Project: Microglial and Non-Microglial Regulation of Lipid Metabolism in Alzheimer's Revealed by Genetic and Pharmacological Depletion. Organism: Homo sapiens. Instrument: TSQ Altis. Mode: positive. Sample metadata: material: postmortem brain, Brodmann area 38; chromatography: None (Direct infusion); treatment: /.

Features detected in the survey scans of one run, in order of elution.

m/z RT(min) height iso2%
685.3 6.63 2.6e5 -
966.8 6.63 2.5e5 -
678.8 6.63 2.5e5 -
719.5 6.63 2.4e5 -
916.5 6.63 2.4e5 -
889.8 6.63 2.2e5 -
880.2 6.63 2.1e5 -
779.1 6.64 3.9e5 -
922.7 6.64 3.3e5 -
653.8 6.64 2.8e5 -
868.1 6.64 2.6e5 -
644.1 6.64 2.2e5 -
852.7 6.65 4.3e5 -
897.5 6.65 3.2e5 -
714.1 6.65 3.2e5 -
852.0 6.65 2.7e5 -
868.8 6.65 2.6e5 -
903.5 6.65 2.5e5 -
657.7 6.65 2.2e5 -
692.3 6.67 3.9e5 -
654.3 6.67 2.8e5 -
609.5 6.67 2.5e5 -
661.1 6.67 2.3e5 -
834.3 6.67 2.2e5 -
896.0 6.67 2.2e5 -
623.4 6.68 5.5e5 -
874.2 6.68 3.4e5 -
631.7 6.68 3.0e5 -
844.9 6.68 2.9e5 -
855.2 6.68 2.5e5 -
646.2 6.68 2.2e5 -
995.8 6.69 2.7e5 -
942.6 6.69 2.3e5 -
902.8 6.71 2.7e5 -
618.9 6.71 2.6e5 -
981.2 6.71 2.4e5 -
940.6 6.71 2.3e5 -
861.7 6.72 3.1e5 -
956.8 6.72 2.3e5 -
689.1 6.73 3.0e5 -
